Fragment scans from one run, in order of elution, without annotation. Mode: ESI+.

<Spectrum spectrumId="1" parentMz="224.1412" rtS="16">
<mz_array>165.0561 121.0658 91.0596 93.0691 79.0545 224.1429 166.9702 119.0592 95.0457 107.0542 166.0638 106.9877 163.0788 192.9840 94.0766 100.9707 105.0756 105.0521</mz_array>
<intensity_array>1000 403 282 182 179 155 130 98 88 84 81 79 79 79 76 76 76 74</intensity_array>
</Spectrum>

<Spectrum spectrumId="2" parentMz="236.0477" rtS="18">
<mz_array>175.0173 152.9967 125.0022 176.9851 164.9888 194.9924 135.0219 126.0181 132.0658 135.9431 176.0190 193.0251 160.9899 177.9639 106.9909 158.9839 94.8966 95.0547</mz_array>
<intensity_array>1000 733 717 642 533 325 308 300 292 267 267 250 242 217 208 208 200 200</intensity_array>
</Spectrum>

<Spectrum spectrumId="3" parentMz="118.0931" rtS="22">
<mz_array>113.9635 74.6309</mz_array>
<intensity_array>1000 214</intensity_array>
</Spectrum>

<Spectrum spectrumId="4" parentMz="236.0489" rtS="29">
<mz_array>125.0018 176.9789 193.0308 175.0149 135.9736 148.9877 178.9999 106.9658 153.9556 106.9909 160.9646 188.9498 125.0131 193.9528 136.9516 176.0230 177.0054 162.9674</mz_array>
<intensity_array>1000 842 767 417 383 367 358 292 275 267 267 267 258 258 250 250 250 242</intensity_array>
</Spectrum>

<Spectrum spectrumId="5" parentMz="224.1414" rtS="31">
<mz_array>165.0560 91.0548 121.0637 93.0689 166.0589 103.0557 222.1099 95.0495 91.0939 166.9606 165.0927 179.0831 80.0569 92.0564 97.0063 105.0333 94.0722 150.9371</mz_array>
<intensity_array>1000 557 454 332 221 196 184 173 148 144 129 125 118 118 118 100 85 81</intensity_array>
</Spectrum>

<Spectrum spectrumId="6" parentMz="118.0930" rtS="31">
<mz_array>105.0348 107.0178 106.9418 88.9401 105.0427 111.9850 110.9877 101.9406 90.9304</mz_array>
<intensity_array>1000 973 892 865 811 811 730 703 622</intensity_array>
</Spectrum>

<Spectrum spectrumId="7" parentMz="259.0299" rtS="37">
<mz_array>201.0702 244.1279 115.0869 176.9852 130.0480 147.0753 257.1876 169.0928 147.0689 243.1505 84.9570 194.9953 179.0251 186.0717 139.9597 202.0549 98.0601 227.0954</mz_array>
<intensity_array>1000 500 461 417 317 300 296 274 265 248 226 217 213 183 165 165 148 148</intensity_array>
</Spectrum>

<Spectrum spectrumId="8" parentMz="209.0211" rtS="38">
<mz_array>122.9234 122.9422 138.9799 105.9688 156.0769 121.9664 124.9293 153.9860 140.9448</mz_array>
<intensity_array>1000 298 273 248 248 231 157 83 66</intensity_array>
</Spectrum>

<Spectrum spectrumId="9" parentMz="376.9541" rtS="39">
<mz_array>209.0085 122.9250 206.8854 208.8841 210.0145 211.0084 124.9223 290.8465 292.8437 208.9722 206.9120 292.9710</mz_array>
<intensity_array>1000 304 201 95 82 75 63 43 29 23 22 21</intensity_array>
</Spectrum>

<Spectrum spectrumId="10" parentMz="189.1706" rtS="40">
<mz_array>84.0808 130.0864 144.1389 85.0839 144.1522 131.0901 100.0778</mz_array>
<intensity_array>1000 498 124 86 50 47 27</intensity_array>
</Spectrum>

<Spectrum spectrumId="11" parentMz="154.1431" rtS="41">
<mz_array>95.0606 110.0713 137.0957 122.0726 83.0586 98.9845 136.0859 95.0808 93.0455 109.0992</mz_array>
<intensity_array>1000 526 277 255 52 50 37 32 25 22</intensity_array>
</Spectrum>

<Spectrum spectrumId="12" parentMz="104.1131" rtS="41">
<mz_array>86.0607 87.0620 88.0781 89.0744</mz_array>
<intensity_array>1000 123 71 52</intensity_array>
</Spectrum>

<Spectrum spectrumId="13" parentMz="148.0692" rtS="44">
<mz_array>84.0447 130.0492 102.0548 85.0466 85.0279</mz_array>
<intensity_array>1000 125 118 60 31</intensity_array>
</Spectrum>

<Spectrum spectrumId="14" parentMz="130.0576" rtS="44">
<mz_array>84.0439 85.0284 85.0446 83.0483 86.0587 84.0856 103.0347 95.0129</mz_array>
<intensity_array>1000 138 77 68 35 28 23 20</intensity_array>
</Spectrum>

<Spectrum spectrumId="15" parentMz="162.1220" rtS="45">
<mz_array>103.0390 102.0919 85.0278 104.0406 103.0939 86.0303 121.0486</mz_array>
<intensity_array>1000 470 362 61 51 47 39</intensity_array>
</Spectrum>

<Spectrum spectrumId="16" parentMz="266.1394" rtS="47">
<mz_array>248.1131 230.1029 249.1154 194.0824 86.0609 98.0599 182.0804 212.0924 116.0707 87.0443 128.0702 229.1195 104.0698 231.1073 164.0714 248.1588 140.0704 250.1205</mz_array>
<intensity_array>1000 240 118 99 83 73 71 61 47 45 41 32 31 26 25 24 23 22</intensity_array>
</Spectrum>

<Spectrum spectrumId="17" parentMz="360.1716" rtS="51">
<mz_array>145.0497 163.0608 183.0864 85.0280 127.0388 97.0278 165.0755 147.0634 129.0537 99.0443 325.1141 146.0517 86.0308 127.0591 165.0884 146.0601 180.0891 109.0281</mz_array>
<intensity_array>1000 631 568 539 305 212 193 154 122 92 75 60 57 57 56 54 53 49</intensity_array>
</Spectrum>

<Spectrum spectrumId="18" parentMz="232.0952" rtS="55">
<mz_array>186.0768 172.0603 187.0804 186.1053 127.0317 140.0714 168.0635 158.0811 142.0854 96.0812 144.0661 186.1180 142.0942 126.0552 173.0662 170.0802 104.1046 172.0853</mz_array>
<intensity_array>1000 430 105 72 70 65 65 57 51 45 37 37 32 30 27 27 23 21</intensity_array>
</Spectrum>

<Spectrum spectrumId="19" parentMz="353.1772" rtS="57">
<mz_array>236.1479 317.1354 174.0739 256.0820 269.1140 335.1431 299.1231 208.0636 97.0296 173.0904 134.0807 334.1651 130.0889 317.1640 84.0446 118.0903 128.0717 281.1061</mz_array>
<intensity_array>1000 788 546 477 464 438 386 304 274 232 209 203 193 186 180 177 173 167</intensity_array>
</Spectrum>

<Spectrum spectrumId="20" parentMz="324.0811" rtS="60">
<mz_array>112.0504 177.9895 206.9598 224.9710 177.9558 231.9675 116.9644 134.9732 205.9511 206.9856 205.9868 154.9566 203.9724 162.9679 84.0460 115.9569 175.9401 260.9593</mz_array>
<intensity_array>1000 749 694 571 510 466 401 398 316 292 289 241 241 238 231 228 211 201</intensity_array>
</Spectrum>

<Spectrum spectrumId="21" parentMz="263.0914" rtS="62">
<mz_array>84.0447 130.0506 200.0915 218.0710 103.0399 176.9950 182.0450 230.0981 181.0980 134.0453 248.1068 136.0797 244.1334 174.0686 199.1032 230.1024 176.9826 199.1172</mz_array>
<intensity_array>1000 814 519 500 438 419 371 367 348 333 329 291 281 276 267 262 233 200</intensity_array>
</Spectrum>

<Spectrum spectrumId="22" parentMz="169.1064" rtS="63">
<mz_array>167.0804 105.0426 121.0762 167.0914 86.0578 124.0343 82.0664 126.0920 78.0467 142.0556 97.0878 163.0417 103.0425 160.0919 125.0474 133.0105 108.0130 129.8585</mz_array>
<intensity_array>1000 700 692 583 442 333 258 258 242 233 217 208 200 200 192 167 100 83</intensity_array>
</Spectrum>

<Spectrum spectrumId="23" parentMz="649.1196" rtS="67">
<mz_array>325.0445 97.0284 326.0471 325.0742 325.0896 213.0190 213.0107 98.0322 227.0618 194.9978 327.0444</mz_array>
<intensity_array>1000 362 146 129 103 101 75 44 28 27 25</intensity_array>
</Spectrum>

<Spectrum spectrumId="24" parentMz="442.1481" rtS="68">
<mz_array>118.0857 325.0389 97.0278 397.1545 118.1089 213.0183 151.0622 119.0908 398.1632 231.0721 397.1724 227.0680 398.1429 379.1460 277.0672 143.0255 379.1325 398.1964</mz_array>
<intensity_array>1000 354 348 208 107 98 76 72 67 66 66 61 61 50 46 44 38 32</intensity_array>
</Spectrum>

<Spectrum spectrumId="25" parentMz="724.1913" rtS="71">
<mz_array>136.0621 348.0681 542.0697 219.0981 724.1810 428.1242 429.0440 136.0833 348.1212 400.0724 428.0362 543.0575 409.9879 412.1418 217.0494 97.0290 130.0522 348.0891</mz_array>
<intensity_array>1000 504 414 344 305 211 172 157 151 130 124 121 118 115 109 106 106 106</intensity_array>
</Spectrum>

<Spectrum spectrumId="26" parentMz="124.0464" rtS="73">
<mz_array>96.0437 78.0330 80.0480 84.0783 97.0727 111.1345</mz_array>
<intensity_array>1000 638 532 340 234 85</intensity_array>
</Spectrum>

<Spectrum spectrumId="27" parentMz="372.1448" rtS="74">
<mz_array>328.1352 310.1233 328.1662 201.0904 223.0592 329.1377 118.0827 270.0658 156.0132 311.1299 112.0498 143.0231 262.1197 182.0750 251.0476 269.0763 224.0490 234.9667</mz_array>
<intensity_array>1000 639 192 182 165 158 101 101 99 94 91 89 81 77 74 72 62 62</intensity_array>
</Spectrum>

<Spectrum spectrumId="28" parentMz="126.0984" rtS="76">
<mz_array>84.0804 124.0396 96.0423 82.0650 124.0684</mz_array>
<intensity_array>1000 606 235 129 114</intensity_array>
</Spectrum>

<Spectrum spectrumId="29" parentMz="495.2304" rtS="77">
<mz_array>246.0920 147.0691 165.0828 184.0865 183.0894 169.0681 202.1010 451.2171 297.1245 250.1234 184.0823 366.1660 360.6597 452.2039 423.0814 170.0706 189.0867 451.1856</mz_array>
<intensity_array>1000 548 548 500 494 476 458 452 428 411 339 298 238 238 202 196 196 196</intensity_array>
</Spectrum>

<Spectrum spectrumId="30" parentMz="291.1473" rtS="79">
<mz_array>175.1183 214.0712 196.0690 232.0984 175.1335 238.0889 160.9760 116.0699 112.0912 256.0871 228.0907 116.0287 84.0769 213.0893 289.0903 251.0898 101.0169 140.0829</mz_array>
<intensity_array>1000 488 294 291 270 263 201 190 183 183 152 135 128 128 128 125 121 121</intensity_array>
</Spectrum>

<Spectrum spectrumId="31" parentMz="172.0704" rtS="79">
<mz_array>114.0534 154.0886 108.9170 84.0811 124.0786 170.0966 83.0623 108.9602</mz_array>
<intensity_array>1000 1000 875 812 812 750 719 687</intensity_array>
</Spectrum>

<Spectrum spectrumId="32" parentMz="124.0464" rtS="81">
<mz_array>80.0493 78.0348 96.0456 81.0520 96.0585 106.0289 79.0380 97.0475</mz_array>
<intensity_array>1000 419 176 130 54 45 39 24</intensity_array>
</Spectrum>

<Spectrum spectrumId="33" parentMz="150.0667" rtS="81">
<mz_array>104.0529 133.0319 87.0257 102.0560 105.0022 84.0483 135.0255 117.0227 85.0355 85.0567 135.0699 92.0241 115.0233 134.0365 85.0158 121.0367 133.0546 148.0399</mz_array>
<intensity_array>1000 742 371 320 174 153 123 110 74 61 59 53 53 51 49 47 47 47</intensity_array>
</Spectrum>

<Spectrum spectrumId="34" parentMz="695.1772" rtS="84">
<mz_array>348.0705 136.0619 349.0710 348.1103 137.0636 136.0835 136.0878</mz_array>
<intensity_array>1000 493 158 52 36 29 22</intensity_array>
</Spectrum>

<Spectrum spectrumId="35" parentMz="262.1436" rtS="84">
<mz_array>176.9859 136.0622 244.1165 154.0504 206.9326 153.9560 124.0426 162.9685 141.9640 198.0749 170.9118 216.1482 242.1162 130.0470 89.9390 158.9771 181.0733 197.0951</mz_array>
<intensity_array>1000 958 924 712 500 441 432 432 415 398 365 365 347 322 305 305 297 297</intensity_array>
</Spectrum>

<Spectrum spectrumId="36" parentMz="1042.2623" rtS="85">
<mz_array>348.0702 695.1385 349.0727 696.1404 136.0624 350.0735</mz_array>
<intensity_array>1000 200 136 57 46 31</intensity_array>
</Spectrum>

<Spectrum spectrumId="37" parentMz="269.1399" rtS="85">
<mz_array>156.0762 110.0699 232.1064 128.0350 122.0636 89.0634 156.0632 163.0534 140.0521 160.1015 170.1045 122.0763 160.0105 84.0488 114.0028 85.0285 116.9672 124.0343</mz_array>
<intensity_array>1000 810 350 344 319 288 264 227 221 221 215 203 203 196 196 190 190 190</intensity_array>
</Spectrum>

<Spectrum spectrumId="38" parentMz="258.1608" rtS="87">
<mz_array>176.9833 104.1049 188.9263 84.0797 159.9689 177.1054 143.0030 176.9984 161.0092 242.9244 130.0523 179.0008 181.0988 148.9876 177.0602 241.0305 136.9463 146.9708</mz_array>
<intensity_array>1000 969 715 646 531 454 423 423 415 408 377 362 362 354 338 315 292 277</intensity_array>
</Spectrum>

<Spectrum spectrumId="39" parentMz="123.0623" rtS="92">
<mz_array>80.0496 96.0447 78.0347 81.0528 106.0286</mz_array>
<intensity_array>1000 240 223 98 34</intensity_array>
</Spectrum>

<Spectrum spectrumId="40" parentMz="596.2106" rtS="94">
<mz_array>152.0577 364.0641 308.0221 233.1111 365.0658 97.0270 189.0088 153.0604 221.0141 251.9832 337.9769 173.0099 104.0738 204.0936 309.0324 176.0840 189.0235 444.8704</mz_array>
<intensity_array>1000 754 490 244 211 156 109 69 69 69 65 60 58 56 56 54 54 54</intensity_array>
</Spectrum>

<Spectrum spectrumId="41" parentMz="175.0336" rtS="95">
<mz_array>111.0071 139.0025 129.0181 112.0109 87.0069 140.0022 156.1027 141.0121 106.0713 147.0284 115.0168 111.0329 119.0358 120.9963 143.0170 86.0919 115.0036 88.0100</mz_array>
<intensity_array>1000 708 256 154 95 92 81 47 46 46 43 41 41 40 40 39 39 37</intensity_array>
</Spectrum>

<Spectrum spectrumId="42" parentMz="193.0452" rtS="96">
<mz_array>129.0183 139.0030 111.0072 135.0428 157.0133 115.0033 87.0065 140.0056 175.0246 107.0512 129.0485 139.0276 147.0274 112.0101 88.0100 119.0575 116.9245 125.0251</mz_array>
<intensity_array>1000 815 655 259 186 173 162 149 65 63 63 59 57 55 44 40 37 36</intensity_array>
</Spectrum>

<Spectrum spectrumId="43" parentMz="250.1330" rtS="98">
<mz_array>232.1140 175.0198 129.0201 139.0042 121.0774 84.0430 157.0193 157.0106 233.1189 147.0321 171.0302 193.0329 120.1004 214.0983 186.0739 130.0540 157.0769 195.0737</mz_array>
<intensity_array>1000 959 850 775 612 422 415 374 306 272 265 245 231 231 218 211 211 211</intensity_array>
</Spectrum>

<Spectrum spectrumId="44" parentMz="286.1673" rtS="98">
<mz_array>227.1039 84.0436 269.1244 175.1199 154.0626 251.1136 116.0652 158.0950 116.0758 181.0914 226.1198 131.9774 130.0453 223.1212 112.0818 108.0656 112.1017 137.0771</mz_array>
<intensity_array>1000 564 530 376 336 329 242 205 188 185 164 158 151 148 144 141 124 121</intensity_array>
</Spectrum>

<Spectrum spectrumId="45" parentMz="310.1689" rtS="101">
<mz_array>121.0757 250.1193 232.1072 238.1203 84.0432 94.0649 104.0487 175.0868 91.0542 233.1108 233.0912 239.1187 122.0794 93.0558 164.0821 252.1201 122.0852 109.0751</mz_array>
<intensity_array>1000 463 411 360 158 154 139 106 92 84 82 69 68 67 67 58 55 55</intensity_array>
</Spectrum>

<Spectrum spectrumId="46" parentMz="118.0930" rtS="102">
<mz_array>102.0999 114.0420 118.0957 103.0487</mz_array>
<intensity_array>1000 931 931 759</intensity_array>
</Spectrum>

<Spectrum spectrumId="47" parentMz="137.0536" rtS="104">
<mz_array>110.0351 119.0353 94.0398 110.0463 105.0380 94.0574 113.0551 92.0241 112.0628 116.1441 120.0451 118.8739 96.0768 82.0317</mz_array>
<intensity_array>1000 782 322 276 76 67 53 51 51 44 40 29 27 24</intensity_array>
</Spectrum>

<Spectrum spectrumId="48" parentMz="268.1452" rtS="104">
<mz_array>121.0761 94.0646 232.1084 122.0598 137.0464 84.0447 123.0678 130.0500 250.1177 106.0650 233.0932 104.0486 187.0858 233.1078 95.0688 122.0803 93.0573 139.0865</mz_array>
<intensity_array>1000 865 527 378 344 248 238 191 176 155 141 137 112 111 91 90 77 73</intensity_array>
</Spectrum>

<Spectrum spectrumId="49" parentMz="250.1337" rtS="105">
<mz_array>121.0763 232.1084 233.0946 187.0869 84.0436 130.0523 186.1054 104.0492 122.0806 187.1080 91.0540 159.0915 89.0377 106.0666 162.0402 123.0536 107.0680 96.0459</mz_array>
<intensity_array>1000 486 282 259 241 149 92 90 87 72 68 68 65 64 52 36 34 33</intensity_array>
</Spectrum>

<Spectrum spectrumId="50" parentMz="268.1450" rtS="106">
<mz_array>121.0765 94.0652 232.1085 122.0602 84.0449 123.0681 130.0500 122.0788 250.1201 106.0653 104.0499 233.0935 187.0870 233.1103 175.0872 91.0538 93.0571 95.0700</mz_array>
<intensity_array>1000 726 509 366 273 257 203 141 140 138 134 130 105 98 73 55 55 53</intensity_array>
</Spectrum>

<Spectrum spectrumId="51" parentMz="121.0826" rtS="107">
<mz_array>104.0511 94.0643 91.0516 93.0580 92.0608 117.0500 94.0826 91.0399 119.0876 77.0357 117.9045 78.0331 90.9450 104.0629 106.0682 95.0458 93.8927 93.9980</mz_array>
<intensity_array>1000 877 767 331 245 245 221 184 184 178 166 153 153 135 129 123 86 68</intensity_array>
</Spectrum>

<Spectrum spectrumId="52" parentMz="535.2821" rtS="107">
<mz_array>250.1185 268.1291 121.0760 232.1088 251.1216 269.1342 94.0651 268.1566 250.1504 123.0684 122.0603 130.0494 187.0864 139.0860 233.1133 205.0951 233.0929 122.0779</mz_array>
<intensity_array>1000 956 317 236 118 118 118 75 65 57 49 43 37 34 34 27 24 23</intensity_array>
</Spectrum>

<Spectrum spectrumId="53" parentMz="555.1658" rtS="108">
<mz_array>250.1169 250.1210 268.1292 255.0968 225.9983 290.1126 324.0889 416.0205 356.0322 446.0319 222.0171 300.9983 251.1237 317.9877 156.0122 315.0500 290.1405 188.9671</mz_array>
<intensity_array>1000 898 784 631 614 614 602 494 403 352 347 341 335 307 295 295 290 284</intensity_array>
</Spectrum>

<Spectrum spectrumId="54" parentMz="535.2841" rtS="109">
<mz_array>268.1296 250.1193 121.0763 232.1079 94.0652 269.1351 251.1232 130.0497 122.0604 233.0911 123.0672 84.0449 233.1081 175.0824 139.0870 175.0903</mz_array>
<intensity_array>1000 923 291 208 144 113 100 66 57 48 43 28 28 26 23 21</intensity_array>
</Spectrum>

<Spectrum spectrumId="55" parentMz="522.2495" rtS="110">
<mz_array>255.0998 250.1177 268.1331 126.0543 121.0753 130.0511 238.0733 482.2453 390.0848 408.0746 355.1111 257.0999 385.0369 215.1008 252.1218 281.0600 286.1359 102.0705</mz_array>
<intensity_array>1000 774 608 410 244 221 198 175 171 143 138 134 134 129 129 129 129 124</intensity_array>
</Spectrum>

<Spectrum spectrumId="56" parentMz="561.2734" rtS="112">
<mz_array>250.1186 268.1306 121.0761 269.1322 232.1073 251.1224 94.0657 268.1721 187.0877 233.0918 250.1587 130.0498 122.0596 175.0872 233.1111 123.0675 161.0685 126.0543</mz_array>
<intensity_array>1000 906 366 258 255 191 109 92 85 59 58 54 53 49 42 40 30 25</intensity_array>
</Spectrum>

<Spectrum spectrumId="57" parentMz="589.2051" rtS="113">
<mz_array>250.1157 553.1511 268.1315 232.1082 571.1542 572.1638 570.1519 106.0648 177.9942 290.0229 404.0867 322.0462 553.1260 121.0762 304.0353 433.0824 260.0489 275.0131</mz_array>
<intensity_array>1000 928 767 617 611 425 389 347 335 317 305 299 293 287 228 228 222 216</intensity_array>
</Spectrum>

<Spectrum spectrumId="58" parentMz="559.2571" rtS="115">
<mz_array>250.1189 268.1291 121.0761 232.1075 251.1216 269.1319 130.0467 94.0657 268.1675 250.1596 233.1034 270.1323 232.1372 187.0868 233.0954 290.1039 275.9303 268.0755</mz_array>
<intensity_array>1000 673 317 229 143 124 102 84 49 47 45 44 43 39 38 33 31 30</intensity_array>
</Spectrum>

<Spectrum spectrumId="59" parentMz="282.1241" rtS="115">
<mz_array>84.0439 219.0784 153.0656 130.0499 175.0877 136.0368 147.0887 108.0439 137.0485 92.0512 197.0070 264.1017 147.0960 130.0672 135.0545 109.0761 120.0409 135.9429</mz_array>
<intensity_array>1000 861 755 690 628 466 369 339 324 280 271 265 260 257 251 248 180 180</intensity_array>
</Spectrum>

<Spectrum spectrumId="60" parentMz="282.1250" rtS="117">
<mz_array>219.0773 137.0473 84.0444 130.0505 136.0381 175.0897 153.0658 108.0447 265.0830 179.0015 135.0533 264.0956 220.0815 130.0676 218.0959 136.9554 120.0421 153.9577</mz_array>
<intensity_array>1000 822 733 581 507 496 472 452 375 283 252 246 239 189 188 175 154 140</intensity_array>
</Spectrum>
